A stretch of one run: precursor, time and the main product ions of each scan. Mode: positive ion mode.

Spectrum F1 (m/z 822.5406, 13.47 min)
822.544  9999 / 808.471  468 / 766.474  289 / 765.474  187 / 764.472  1385 / 763.469  2600 / 697.456  178 / 680.699  145 / 639.465  300 / 603.529  247 / 575.503  348 / 474.169  370 / 455.189  178 / 226.214  513 / 162.954  1076 / 96.913  510 / 87.099  412 / 86.096  754

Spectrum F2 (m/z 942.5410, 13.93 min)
942.535  7870 / 926.589  1056 / 919.529  238 / 896.473  1047 / 821.351  1038 / 810.523  1058 / 809.569  994 / 808.665  253 / 808.567  1043 / 807.569  6122 / 806.563  9999 / 806.311  247 / 747.490  980 / 628.455  844 / 623.508  583 / 591.189  281 / 575.495  493 / 294.904  539

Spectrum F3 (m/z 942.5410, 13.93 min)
808.572  5048 / 807.566  6806 / 806.561  7363 / 748.494  4487 / 747.486  9999 / 646.213  2060 / 625.505  1915 / 624.502  2273 / 623.497  9564 / 603.533  1771 / 524.178  1426 / 431.287  2315 / 402.167  2419 / 343.066  1625 / 185.074  1505 / 184.071  1595 / 146.980  8686 / 87.099  1621

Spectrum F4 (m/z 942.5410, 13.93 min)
624.501  511 / 623.496  2549 / 506.354  546 / 400.055  493 / 349.838  813 / 328.101  442 / 230.246  731 / 208.141  760 / 184.074  431 / 176.148  611 / 173.129  453 / 163.148  473 / 146.981  9999 / 133.100  803 / 121.099  889 / 97.099  1111 / 95.084  1110 / 86.096  2964

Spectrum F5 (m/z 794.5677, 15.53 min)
794.566  9999 / 780.550  565 / 779.507  133 / 778.620  127 / 777.603  178 / 776.601  233 / 737.498  156 / 737.441  129 / 736.494  902 / 735.490  1313 / 612.506  393 / 611.500  908 / 589.521  157 / 339.201  226 / 196.072  241 / 184.073  3952 / 146.981  1395 / 86.097  881

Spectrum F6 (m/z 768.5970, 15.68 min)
768.590  231 / 752.595  187 / 751.594  1011 / 750.591  1975 / 736.605  125 / 735.599  503 / 734.594  934 / 732.583  141 / 668.511  103 / 630.492  111 / 629.551  294 / 628.480  156 / 475.388  117 / 474.377  177 / 300.288  135 / 286.845  105 / 184.074  9999 / 60.044  138

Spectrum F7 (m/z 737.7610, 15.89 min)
644.523  287 / 600.501  491 / 599.503  1466 / 578.519  354 / 577.521  549 / 475.389  372 / 371.396  270 / 370.389  3466 / 369.387  9999 / 214.254  1033 / 164.009  2066 / 141.093  329 / 130.160  1178 / 120.966  1255 / 87.045  301 / 80.054  314 / 71.086  309 / 58.076  248

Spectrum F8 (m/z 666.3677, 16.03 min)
651.648  2585 / 650.643  8119 / 648.538  1528 / 632.631  1169 / 623.310  2492 / 622.314  5068 / 621.312  9999 / 509.182  3122 / 430.316  2127 / 367.191  1396 / 335.177  1321 / 300.286  1597 / 282.281  1167 / 265.269  1060 / 261.217  1223 / 222.121  1305 / 177.115  1980 / 56.049  2925

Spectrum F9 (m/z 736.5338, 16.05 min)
736.537  9999 / 727.463  82 / 722.442  81 / 596.464  105 / 574.519  62 / 380.320  137 / 275.251  78 / 245.228  118 / 239.237  136 / 93.069  129 / 89.060  156 / 73.064  169

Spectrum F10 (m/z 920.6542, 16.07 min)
920.660  9848 / 902.652  365 / 886.631  485 / 885.638  947 / 884.636  742 / 876.672  417 / 858.655  359 / 841.650  828 / 840.645  1401 / 545.314  317 / 323.000  495 / 277.215  299 / 233.096  397 / 231.101  976 / 230.097  9999 / 186.107  508 / 89.059  356 / 60.080  600

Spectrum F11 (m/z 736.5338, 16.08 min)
736.534  9999 / 723.443  98 / 697.472  219 / 608.386  129 / 599.496  148 / 597.481  129 / 556.499  244 / 513.706  82 / 471.380  163 / 431.447  137 / 363.211  197 / 350.300  143 / 341.267  98 / 275.255  91 / 257.226  259 / 202.044  165 / 61.028  200 / 60.044  94

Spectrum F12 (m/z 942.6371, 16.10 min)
942.637  2281 / 868.598  1474 / 857.573  1429 / 856.570  6894 / 855.566  9999 / 840.575  545 / 839.560  1310 / 837.556  934 / 807.567  530 / 747.496  887 / 713.546  887 / 696.545  637 / 695.539  1485 / 671.519  693 / 252.073  538 / 208.086  542 / 193.058  771 / 176.029  888

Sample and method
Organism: Tolypocladium inflatum
MS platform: 6545 Q-TOF LC/MS
Preparation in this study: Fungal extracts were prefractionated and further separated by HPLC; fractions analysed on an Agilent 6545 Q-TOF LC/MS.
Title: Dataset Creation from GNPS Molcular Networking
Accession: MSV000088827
